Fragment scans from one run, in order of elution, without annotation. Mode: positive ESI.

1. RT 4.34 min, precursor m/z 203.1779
81.069 (11), 101.060 (5), 107.083 (8), 122.104 (10), 123.116 (7), 127.070 (8), 135.939 (15), 147.118 (9), 150.104 (6), 163.008 (8), 175.146 (9), 185.972 (8), 203.179 (100)

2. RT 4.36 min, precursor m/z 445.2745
95.084 (2), 147.107 (3), 150.053 (2), 151.086 (3), 163.117 (3), 185.011 (2), 210.057 (3), 221.108 (2), 237.155 (2), 244.088 (3), 257.220 (3), 260.886 (2), 267.067 (2), 279.973 (2), 281.119 (3), 285.135 (2), 295.118 (3), 303.111 (2), 329.177 (3), 332.084 (2), 342.146 (2), 356.036 (2), 387.238 (2), 395.891 (2), 401.116 (2), 443.283 (2), 443.680 (2), 445.275 (100)

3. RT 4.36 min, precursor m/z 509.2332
105.068 (9), 127.082 (9), 137.127 (13), 177.059 (14), 206.137 (12), 212.043 (8), 247.038 (9), 271.128 (12), 287.033 (12), 288.035 (11), 331.141 (8), 337.013 (8), 355.172 (10), 377.233 (10), 386.131 (13), 396.233 (13), 421.167 (14), 436.668 (13), 439.053 (9), 445.228 (16), 460.477 (11), 465.235 (13), 470.132 (10), 489.206 (19), 491.226 (30), 493.173 (11), 507.224 (64), 509.236 (100)

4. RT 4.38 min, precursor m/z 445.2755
87.044 (2), 109.062 (3), 140.066 (2), 145.047 (1), 147.080 (1), 151.969 (2), 158.993 (2), 168.086 (1), 174.084 (2), 181.095 (1), 191.106 (2), 201.077 (2), 209.098 (1), 224.921 (2), 225.154 (2), 255.126 (2), 291.190 (2), 310.177 (3), 319.154 (2), 346.063 (3), 367.190 (1), 384.240 (2), 397.131 (1), 401.163 (1), 412.227 (1), 443.195 (2), 443.267 (3), 445.276 (100)

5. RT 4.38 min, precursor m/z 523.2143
133.083 (12), 137.095 (11), 159.113 (11), 232.801 (16), 249.075 (14), 257.149 (11), 271.035 (14), 273.036 (11), 275.162 (16), 289.053 (18), 293.135 (11), 344.165 (13), 347.141 (12), 361.196 (12), 363.740 (14), 400.219 (14), 415.133 (12), 441.252 (16), 442.485 (11), 444.721 (13), 494.277 (12), 498.486 (47), 498.996 (14), 507.493 (25), 508.032 (21), 508.125 (13), 521.229 (12), 523.217 (100)

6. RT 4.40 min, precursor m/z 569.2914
135.047 (24), 145.050 (11), 162.968 (11), 185.044 (12), 187.111 (17), 195.066 (12), 197.135 (19), 239.123 (11), 279.018 (10), 280.146 (12), 318.110 (12), 330.672 (17), 359.194 (12), 375.111 (12), 390.175 (11), 406.231 (12), 419.280 (13), 426.191 (21), 439.060 (16), 480.294 (14), 488.767 (17), 492.152 (11), 508.175 (13), 516.166 (10), 551.295 (12), 566.679 (13), 567.274 (21), 569.291 (100)

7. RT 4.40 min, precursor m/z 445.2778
89.061 (2), 169.096 (2), 170.076 (2), 176.134 (2), 177.010 (3), 211.123 (2), 219.020 (3), 266.136 (2), 267.177 (2), 271.088 (3), 299.117 (3), 307.181 (5), 319.155 (2), 328.959 (2), 345.202 (2), 347.143 (2), 351.097 (2), 359.072 (2), 378.158 (3), 402.007 (2), 408.159 (3), 416.072 (2), 423.152 (2), 426.325 (3), 436.772 (2), 438.109 (3), 439.217 (2), 445.275 (100)

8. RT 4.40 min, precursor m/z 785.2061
145.047 (4), 145.101 (6), 177.050 (4), 207.069 (5), 289.064 (4), 310.111 (4), 311.149 (4), 344.143 (5), 345.133 (5), 352.104 (5), 369.124 (5), 371.108 (6), 381.060 (27), 383.058 (6), 393.198 (7), 396.082 (21), 397.086 (11), 404.211 (4), 411.104 (100), 412.110 (27), 413.103 (4), 422.089 (4), 627.913 (4), 758.344 (4), 765.430 (4), 781.353 (5), 781.406 (4), 783.452 (4)

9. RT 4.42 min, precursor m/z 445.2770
111.043 (4), 119.046 (4), 147.015 (4), 173.041 (5), 184.943 (4), 193.194 (5), 207.174 (4), 213.039 (3), 239.096 (5), 239.129 (4), 249.062 (7), 253.192 (4), 271.146 (3), 279.034 (3), 299.119 (3), 301.111 (3), 308.139 (3), 322.903 (3), 356.710 (5), 364.155 (4), 371.688 (6), 398.123 (3), 401.185 (3), 417.086 (3), 430.085 (3), 443.188 (7), 443.255 (6), 445.276 (100)

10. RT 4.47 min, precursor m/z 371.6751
163.074 (4), 181.011 (5), 185.090 (6), 262.129 (5), 298.051 (4), 299.073 (5), 300.063 (4), 307.154 (7), 313.036 (6), 314.079 (6), 315.104 (5), 326.655 (5), 328.150 (6), 329.099 (6), 340.662 (17), 341.162 (4), 342.074 (7), 343.079 (100), 344.083 (16), 345.091 (5), 349.663 (5), 350.162 (5), 357.093 (6), 358.106 (14), 360.082 (6), 362.674 (4), 363.170 (7), 371.677 (96)

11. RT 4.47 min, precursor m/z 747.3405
120.096 (5), 133.092 (6), 145.102 (5), 201.034 (5), 230.141 (7), 257.061 (7), 301.112 (5), 317.083 (8), 319.087 (6), 345.067 (7), 347.091 (15), 349.233 (11), 363.090 (6), 365.109 (13), 375.167 (5), 421.136 (7), 458.207 (5), 479.362 (6), 493.139 (7), 499.206 (6), 521.199 (6), 535.190 (5), 593.240 (5), 619.258 (17), 661.261 (33), 662.262 (9), 729.342 (7), 747.342 (100)

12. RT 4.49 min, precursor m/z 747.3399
149.097 (3), 181.012 (4), 183.126 (3), 185.045 (3), 188.106 (3), 189.129 (3), 236.154 (3), 328.061 (4), 343.079 (41), 344.085 (11), 345.057 (4), 345.090 (4), 346.069 (5), 347.085 (6), 357.095 (10), 357.297 (3), 358.091 (5), 373.127 (100), 374.132 (23), 375.128 (5), 479.354 (4), 499.085 (3), 499.232 (3), 557.059 (3), 619.246 (6), 619.998 (4), 661.270 (8), 747.337 (27)

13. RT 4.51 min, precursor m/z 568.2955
99.043 (100), 100.043 (6), 133.098 (5), 137.061 (5), 143.068 (9), 162.105 (5), 176.025 (5), 177.095 (5), 189.042 (5), 231.112 (6), 237.081 (5), 265.247 (6), 303.143 (12), 319.154 (8), 337.112 (5), 344.205 (6), 347.170 (17), 348.163 (6), 393.106 (6), 395.107 (20), 409.999 (5), 459.247 (5), 483.177 (5), 501.232 (5), 549.205 (6), 551.273 (7), 554.293 (5), 568.296 (100)

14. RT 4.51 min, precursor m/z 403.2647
89.059 (4), 129.096 (3), 136.110 (2), 137.059 (4), 175.075 (6), 181.089 (4), 202.099 (2), 205.118 (3), 206.044 (3), 209.077 (3), 221.001 (3), 228.854 (3), 228.932 (3), 257.140 (3), 273.135 (2), 303.126 (3), 354.170 (3), 355.148 (3), 358.015 (3), 358.959 (2), 371.062 (2), 373.081 (3), 379.144 (3), 381.143 (3), 401.103 (3), 401.254 (9), 401.287 (3), 403.265 (100)

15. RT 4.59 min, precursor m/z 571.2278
85.028 (1), 105.069 (1), 115.051 (1), 117.069 (6), 127.038 (3), 145.048 (2), 147.054 (2), 148.061 (1), 159.027 (1), 159.115 (17), 160.119 (7), 177.126 (5), 178.132 (1), 201.124 (2), 231.048 (2), 305.169 (2), 306.171 (1), 323.176 (22), 324.178 (8), 348.158 (1), 389.153 (2), 407.175 (2), 471.226 (1), 528.231 (1), 568.297 (1), 569.197 (1), 569.296 (29), 571.227 (100)

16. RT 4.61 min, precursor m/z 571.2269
85.030 (5), 91.059 (3), 117.071 (8), 125.128 (3), 127.042 (4), 137.992 (3), 145.049 (5), 148.056 (6), 148.123 (3), 159.117 (22), 176.032 (4), 213.045 (4), 284.070 (3), 305.167 (6), 322.142 (3), 323.115 (3), 323.172 (17), 325.242 (3), 333.219 (3), 373.151 (3), 384.109 (4), 399.063 (3), 519.703 (3), 529.364 (3), 568.291 (3), 569.236 (3), 569.292 (88), 571.227 (100)

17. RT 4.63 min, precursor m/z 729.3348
105.072 (6), 123.114 (7), 131.086 (9), 211.102 (9), 232.038 (6), 257.199 (8), 268.170 (8), 270.143 (8), 291.053 (7), 346.100 (6), 367.192 (7), 377.072 (7), 400.955 (7), 415.132 (6), 432.178 (8), 447.296 (8), 493.182 (7), 533.265 (6), 548.339 (8), 558.292 (6), 567.271 (12), 623.120 (8), 626.220 (7), 638.362 (7), 640.303 (7), 653.274 (6), 722.955 (9), 729.337 (100)

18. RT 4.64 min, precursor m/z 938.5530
99.042 (13), 109.050 (13), 109.100 (17), 127.038 (14), 253.052 (15), 264.052 (15), 333.202 (15), 347.074 (32), 347.157 (15), 381.180 (14), 443.258 (13), 495.164 (14), 526.185 (14), 534.654 (14), 593.383 (14), 633.199 (14), 655.459 (20), 660.795 (13), 661.817 (16), 673.464 (21), 675.469 (15), 677.446 (13), 705.351 (15), 721.056 (16), 839.486 (19), 899.489 (16), 899.532 (25), 938.557 (100)

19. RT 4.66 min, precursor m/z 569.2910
97.062 (2), 105.066 (3), 119.084 (2), 129.053 (2), 147.050 (2), 155.059 (2), 177.080 (3), 177.129 (3), 191.135 (2), 213.162 (2), 257.227 (2), 293.129 (4), 303.237 (2), 307.148 (2), 358.885 (2), 375.264 (2), 376.317 (3), 382.192 (2), 407.237 (2), 457.201 (3), 471.229 (4), 527.005 (3), 528.709 (2), 531.151 (2), 566.670 (2), 567.279 (9), 567.760 (3), 569.291 (100)

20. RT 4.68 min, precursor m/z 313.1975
105.036 (2), 123.038 (2), 131.049 (6), 145.041 (2), 149.133 (3), 151.071 (6), 171.106 (3), 182.114 (3), 183.120 (2), 184.100 (3), 191.023 (3), 223.045 (4), 233.033 (3), 257.205 (2), 257.959 (4), 271.017 (3), 271.102 (3), 271.202 (2), 281.102 (2), 283.178 (2), 286.069 (2), 289.151 (3), 294.210 (2), 294.238 (2), 311.147 (3), 311.172 (2), 311.243 (2), 313.196 (100)

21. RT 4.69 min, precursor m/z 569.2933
82.076 (5), 127.037 (5), 132.049 (4), 148.047 (4), 153.052 (5), 159.008 (6), 164.115 (4), 179.090 (6), 183.971 (5), 187.060 (5), 231.050 (10), 243.057 (5), 249.061 (5), 289.042 (6), 291.947 (5), 323.181 (5), 367.174 (6), 373.134 (5), 410.163 (5), 471.226 (11), 526.509 (9), 529.889 (5), 531.213 (5), 544.496 (5), 552.539 (5), 567.276 (5), 567.677 (5), 569.293 (100)

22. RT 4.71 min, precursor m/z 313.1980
107.082 (5), 109.032 (5), 131.058 (3), 132.050 (5), 135.119 (6), 137.063 (6), 149.056 (10), 163.043 (4), 173.118 (6), 183.020 (6), 192.981 (7), 212.082 (7), 221.084 (6), 231.100 (8), 233.069 (6), 235.132 (5), 238.888 (4), 275.043 (4), 281.179 (3), 282.025 (4), 283.084 (3), 288.888 (4), 289.138 (6), 295.136 (8), 311.151 (5), 311.217 (5), 313.195 (100)

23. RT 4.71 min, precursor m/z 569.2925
161.131 (4), 201.090 (5), 215.124 (3), 223.130 (4), 244.046 (4), 267.210 (4), 293.127 (4), 309.176 (5), 332.223 (5), 338.038 (4), 368.236 (3), 388.392 (4), 395.226 (4), 395.468 (5), 407.231 (5), 417.369 (3), 425.318 (5), 441.072 (5), 471.221 (6), 487.712 (5), 494.130 (4), 495.907 (4), 521.234 (3), 526.509 (12), 530.805 (4), 567.276 (6), 567.767 (4), 569.296 (100)

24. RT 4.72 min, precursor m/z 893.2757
107.076 (12), 123.112 (14), 127.040 (43), 127.071 (14), 135.109 (14), 145.045 (24), 169.048 (21), 171.108 (14), 178.135 (16), 251.125 (12), 257.103 (12), 271.077 (13), 273.123 (13), 274.043 (12), 276.136 (13), 303.183 (16), 317.066 (25), 321.100 (13), 332.044 (17), 345.058 (75), 346.067 (88), 347.072 (21), 381.069 (15), 443.137 (100), 444.136 (22), 533.247 (15), 757.350 (13), 881.177 (12)

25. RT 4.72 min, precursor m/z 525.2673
95.087 (11), 109.056 (7), 127.043 (10), 129.017 (7), 133.083 (16), 145.048 (7), 158.077 (6), 173.136 (7), 175.145 (15), 177.102 (7), 203.147 (6), 217.158 (6), 259.203 (22), 271.040 (13), 277.173 (18), 277.215 (100), 278.220 (24), 279.160 (6), 289.182 (6), 362.091 (6), 365.145 (6), 391.232 (6), 394.278 (6), 401.245 (8), 421.208 (10), 425.154 (7), 482.253 (7), 484.055 (6)

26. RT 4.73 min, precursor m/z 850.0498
135.118 (7), 141.095 (7), 154.036 (7), 159.093 (13), 189.095 (7), 205.174 (8), 214.114 (11), 223.110 (8), 238.117 (8), 250.114 (8), 270.105 (7), 285.098 (8), 287.233 (7), 399.045 (8), 431.216 (8), 490.774 (9), 558.315 (8), 577.306 (8), 583.974 (10), 687.387 (9), 706.619 (9), 716.274 (10), 742.093 (8), 746.176 (8), 808.001 (100), 809.000 (25), 836.107 (9), 850.049 (22)

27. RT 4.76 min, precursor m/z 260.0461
148.993 (8), 158.022 (10), 167.028 (10), 167.054 (5), 168.029 (7), 168.987 (6), 169.031 (8), 177.195 (6), 186.032 (12), 187.025 (11), 188.006 (5), 190.994 (5), 192.000 (6), 194.992 (5), 195.033 (51), 196.031 (20), 197.006 (5), 209.007 (14), 210.010 (18), 223.061 (45), 224.062 (43), 225.044 (100), 226.044 (49), 227.039 (25), 228.015 (9), 241.023 (13), 243.004 (6), 260.046 (57)

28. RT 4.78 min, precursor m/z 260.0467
75.027 (11), 143.124 (9), 150.976 (12), 158.028 (9), 165.991 (12), 167.047 (10), 186.027 (10), 187.018 (14), 191.005 (11), 195.035 (35), 204.996 (11), 207.031 (21), 209.019 (16), 210.022 (12), 213.009 (8), 223.063 (17), 224.062 (45), 225.040 (100), 225.085 (12), 226.050 (44), 226.975 (8), 226.988 (13), 227.010 (10), 227.039 (71), 228.026 (19), 228.187 (15), 232.123 (13), 241.028 (10)

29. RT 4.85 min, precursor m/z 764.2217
365.063 (6), 366.064 (1), 371.058 (5), 380.084 (4), 386.083 (3), 395.109 (100), 396.112 (14), 397.115 (2), 401.109 (2), 578.162 (11), 578.662 (7), 579.166 (4), 579.665 (1)

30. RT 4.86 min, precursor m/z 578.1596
146.010 (2), 225.074 (2), 275.207 (2), 290.030 (2), 335.266 (2), 344.088 (2), 352.409 (2), 357.062 (6), 358.195 (3), 367.263 (2), 371.058 (40), 372.061 (6), 373.054 (3), 373.125 (4), 377.088 (4), 379.070 (14), 380.058 (4), 380.088 (2), 385.101 (2), 386.081 (27), 387.085 (3), 394.100 (6), 395.091 (6), 410.106 (4), 435.066 (3), 571.160 (2), 573.031 (2), 578.162 (100)

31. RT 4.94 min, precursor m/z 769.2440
230.007 (2), 233.043 (2), 292.988 (2), 307.040 (2), 307.149 (2), 329.085 (1), 365.059 (5), 366.071 (2), 367.073 (2), 380.086 (6), 393.235 (2), 395.109 (100), 395.225 (1), 396.111 (23), 397.123 (29), 398.130 (5), 413.120 (1), 415.166 (2), 436.137 (1), 455.094 (1), 547.763 (2), 568.959 (2), 573.323 (1), 584.170 (1), 649.743 (1), 653.292 (2), 685.245 (1), 691.288 (1)

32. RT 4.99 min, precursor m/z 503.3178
83.048 (4), 97.025 (4), 105.018 (4), 113.058 (3), 117.088 (4), 125.096 (5), 133.087 (4), 147.099 (3), 150.026 (3), 176.141 (5), 231.035 (2), 233.185 (3), 239.123 (3), 277.922 (3), 316.056 (4), 340.048 (2), 342.922 (3), 349.253 (2), 350.829 (3), 366.161 (5), 367.208 (3), 374.163 (3), 415.074 (4), 429.156 (4), 448.932 (3), 478.187 (3), 501.316 (4), 503.318 (100)

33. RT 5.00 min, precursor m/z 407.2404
101.053 (5), 121.991 (7), 126.975 (6), 153.070 (5), 165.097 (4), 177.087 (4), 182.086 (6), 203.175 (5), 211.147 (6), 219.078 (7), 241.119 (5), 262.065 (6), 263.009 (5), 272.145 (8), 278.193 (4), 281.057 (4), 281.168 (5), 287.866 (4), 292.119 (6), 305.025 (5), 315.071 (4), 320.854 (6), 353.188 (7), 358.082 (5), 362.245 (5), 394.138 (8), 405.219 (22), 407.240 (100)

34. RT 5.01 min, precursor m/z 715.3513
176.997 (2), 185.164 (3), 204.993 (3), 221.105 (3), 221.165 (2), 242.202 (4), 259.204 (5), 260.211 (3), 267.086 (3), 304.237 (2), 347.093 (3), 351.225 (2), 352.260 (2), 353.264 (2), 382.141 (2), 391.240 (2), 398.098 (2), 415.190 (3), 420.222 (2), 457.693 (3), 493.162 (6), 503.164 (2), 553.289 (6), 554.308 (5), 557.256 (3), 713.341 (7), 713.453 (2), 715.352 (100)

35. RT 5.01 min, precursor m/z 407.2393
84.045 (8), 177.054 (9), 195.064 (8), 207.057 (7), 211.126 (5), 216.978 (6), 224.954 (9), 233.029 (9), 259.199 (8), 263.052 (6), 269.136 (8), 291.031 (12), 299.122 (5), 310.136 (6), 311.247 (6), 316.141 (8), 333.009 (13), 344.866 (7), 345.094 (6), 370.255 (6), 372.041 (11), 376.122 (6), 384.094 (10), 393.290 (6), 399.188 (6), 405.108 (12), 405.265 (17), 407.240 (100)

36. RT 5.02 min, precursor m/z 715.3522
136.085 (4), 149.089 (4), 156.089 (4), 157.037 (5), 181.077 (7), 196.939 (5), 213.076 (5), 251.187 (5), 260.228 (4), 287.201 (4), 305.235 (4), 331.101 (4), 339.174 (4), 351.264 (6), 363.095 (5), 415.216 (4), 448.327 (7), 540.740 (5), 553.232 (4), 554.299 (4), 554.343 (4), 557.726 (4), 607.771 (6), 628.111 (4), 668.235 (4), 713.325 (10), 713.439 (5), 715.355 (100)

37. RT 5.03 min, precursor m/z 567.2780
168.079 (5), 225.088 (7), 233.135 (7), 238.993 (5), 239.092 (8), 259.069 (8), 285.106 (6), 299.107 (7), 319.237 (6), 343.134 (7), 350.866 (6), 367.181 (8), 367.228 (6), 389.128 (8), 405.226 (11), 411.174 (10), 425.978 (5), 435.747 (5), 443.210 (6), 454.169 (7), 479.253 (15), 499.160 (6), 511.824 (8), 518.986 (6), 538.241 (6), 565.246 (8), 565.305 (8), 567.275 (100)

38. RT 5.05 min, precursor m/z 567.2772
120.086 (10), 132.099 (10), 177.055 (11), 195.142 (10), 213.066 (10), 215.107 (9), 215.127 (10), 233.161 (8), 269.191 (10), 323.137 (18), 343.161 (23), 350.235 (10), 370.068 (10), 395.338 (11), 409.009 (9), 412.145 (9), 413.124 (10), 434.174 (9), 437.654 (17), 482.501 (14), 489.184 (9), 533.218 (16), 548.636 (10), 564.247 (11), 564.348 (16), 564.569 (9), 565.258 (12), 567.277 (100)

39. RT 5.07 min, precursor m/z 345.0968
99.044 (8), 101.060 (6), 132.055 (6), 137.098 (5), 148.057 (6), 181.011 (11), 197.978 (5), 213.048 (5), 214.062 (5), 215.009 (6), 241.144 (6), 270.057 (5), 284.068 (15), 286.045 (5), 287.050 (9), 292.030 (8), 300.029 (6), 302.076 (5), 312.059 (8), 313.068 (12), 314.047 (12), 315.038 (6), 319.024 (6), 329.065 (17), 330.068 (30), 331.067 (7), 343.113 (11), 345.098 (100)

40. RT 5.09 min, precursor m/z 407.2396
80.056 (9), 95.083 (6), 157.102 (6), 161.132 (6), 175.072 (6), 188.946 (7), 205.015 (7), 205.125 (6), 209.151 (7), 212.073 (5), 237.005 (7), 245.078 (7), 249.135 (5), 279.012 (5), 295.204 (3), 297.020 (5), 314.997 (5), 321.166 (25), 322.167 (5), 367.041 (5), 367.073 (6), 375.074 (8), 404.151 (12), 405.093 (8), 405.139 (3), 405.276 (6), 405.677 (5), 407.238 (100)

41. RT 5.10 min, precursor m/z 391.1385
101.097 (8), 120.056 (7), 133.069 (7), 151.075 (44), 167.031 (8), 189.011 (6), 195.065 (6), 205.007 (6), 223.027 (12), 229.074 (7), 237.031 (8), 248.840 (7), 253.068 (100), 254.071 (26), 258.052 (9), 263.018 (7), 264.054 (9), 269.068 (6), 301.022 (7), 305.149 (9), 318.975 (9), 331.074 (8), 336.139 (6), 359.054 (8), 359.080 (18), 375.101 (6), 389.119 (21), 391.133 (68)

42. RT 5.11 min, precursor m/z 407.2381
85.071 (5), 126.046 (4), 201.097 (7), 207.117 (9), 211.021 (5), 224.996 (6), 225.070 (5), 233.109 (5), 241.065 (5), 243.957 (7), 247.096 (6), 256.065 (6), 283.096 (8), 295.144 (6), 299.097 (6), 304.192 (7), 319.116 (8), 332.090 (6), 333.017 (11), 357.104 (5), 367.087 (7), 367.388 (5), 380.184 (6), 380.968 (5), 381.199 (6), 405.150 (25), 405.265 (7), 407.242 (100)

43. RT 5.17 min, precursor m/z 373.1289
97.065 (7), 142.014 (8), 200.890 (5), 202.114 (8), 219.016 (7), 234.124 (8), 247.067 (6), 266.083 (6), 268.152 (8), 296.060 (9), 297.144 (6), 299.051 (11), 311.088 (16), 313.092 (7), 327.086 (11), 329.097 (9), 335.088 (6), 339.087 (14), 341.059 (8), 343.083 (22), 344.088 (7), 345.061 (6), 357.042 (7), 357.093 (6), 359.072 (7), 364.666 (8), 371.238 (6), 373.130 (100)

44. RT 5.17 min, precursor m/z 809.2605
165.066 (5), 211.056 (18), 227.083 (6), 281.189 (5), 308.073 (6), 324.979 (4), 327.051 (6), 327.089 (5), 329.055 (6), 339.088 (8), 343.075 (13), 344.092 (5), 357.092 (4), 358.097 (6), 373.127 (100), 374.136 (23), 375.133 (7), 403.136 (9), 404.141 (7), 407.093 (5), 407.238 (21), 408.237 (6), 484.983 (5), 500.550 (4), 555.146 (6), 568.285 (5), 765.455 (6), 809.259 (6)

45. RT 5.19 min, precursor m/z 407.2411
116.988 (3), 167.059 (5), 183.028 (13), 183.096 (6), 184.978 (7), 211.013 (6), 211.035 (10), 212.022 (6), 214.952 (5), 241.068 (33), 244.895 (8), 278.140 (5), 301.063 (8), 333.203 (5), 335.176 (3), 347.220 (5), 351.069 (6), 357.084 (8), 361.156 (8), 362.144 (7), 376.147 (4), 381.190 (7), 397.192 (4), 398.185 (6), 405.115 (14), 405.161 (6), 405.263 (5), 407.239 (100)

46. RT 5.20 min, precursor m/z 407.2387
81.041 (4), 145.026 (5), 159.100 (4), 167.067 (4), 183.032 (5), 211.022 (3), 241.069 (12), 242.072 (5), 257.056 (4), 269.154 (4), 271.030 (3), 317.117 (3), 321.146 (3), 322.122 (4), 324.970 (2), 351.032 (4), 352.168 (2), 360.144 (7), 367.075 (4), 367.134 (2), 367.280 (3), 373.226 (2), 376.089 (3), 383.100 (3), 405.124 (4), 405.216 (3), 405.258 (11), 407.238 (100)

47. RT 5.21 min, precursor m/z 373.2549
163.042 (4), 197.001 (4), 199.019 (7), 199.065 (4), 246.115 (4), 249.058 (4), 257.191 (5), 281.037 (4), 283.055 (4), 292.118 (5), 297.081 (5), 299.057 (4), 314.089 (7), 317.061 (13), 325.039 (6), 326.394 (4), 327.090 (16), 329.109 (6), 330.044 (13), 343.084 (20), 344.087 (9), 345.059 (9), 357.086 (4), 358.105 (4), 359.077 (4), 360.080 (9), 371.238 (4), 373.256 (100)

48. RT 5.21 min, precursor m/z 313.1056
85.030 (10), 149.056 (9), 153.022 (5), 183.098 (7), 209.140 (10), 216.130 (9), 222.069 (12), 227.927 (8), 228.118 (9), 239.078 (8), 241.213 (5), 255.061 (12), 267.063 (13), 267.162 (6), 269.073 (9), 270.083 (22), 272.067 (16), 279.229 (8), 281.864 (10), 283.057 (10), 285.980 (7), 295.054 (6), 295.164 (10), 298.076 (13), 299.072 (14), 300.091 (11), 306.978 (5), 313.102 (100)

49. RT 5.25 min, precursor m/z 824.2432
395.073 (18), 396.075 (4), 401.068 (4), 410.095 (8), 411.099 (2), 416.093 (2), 425.120 (100), 426.123 (15), 427.127 (3), 623.177 (8), 623.679 (5), 624.178 (3)

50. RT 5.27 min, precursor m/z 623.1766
233.036 (5), 306.037 (6), 320.048 (5), 329.039 (4), 339.061 (5), 358.051 (4), 373.088 (4), 387.075 (4), 392.071 (9), 393.071 (8), 400.082 (10), 401.072 (49), 401.820 (4), 402.079 (8), 407.845 (3), 409.086 (11), 410.078 (3), 413.105 (4), 416.093 (28), 417.095 (11), 425.118 (7), 426.110 (5), 563.181 (3), 578.107 (5), 593.637 (4), 615.672 (3), 620.435 (4), 623.177 (100)

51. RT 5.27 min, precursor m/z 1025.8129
387.106 (3), 392.071 (5), 401.070 (30), 402.068 (4), 403.138 (3), 407.094 (4), 409.085 (5), 410.076 (5), 416.093 (10), 417.095 (3), 424.104 (9), 425.109 (3), 431.108 (3), 433.116 (3), 440.121 (7), 441.126 (3), 593.139 (4), 600.637 (3), 601.146 (3), 608.155 (17), 608.661 (5), 609.164 (4), 615.657 (5), 623.177 (100), 623.678 (58), 624.180 (29), 624.675 (9), 625.177 (4)

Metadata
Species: Citrus sinensis
Instrument: maXis 4G
Study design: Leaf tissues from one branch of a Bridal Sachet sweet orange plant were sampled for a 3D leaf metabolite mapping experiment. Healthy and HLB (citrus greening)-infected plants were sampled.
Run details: extract: ethanol (100%); material: leaf
Data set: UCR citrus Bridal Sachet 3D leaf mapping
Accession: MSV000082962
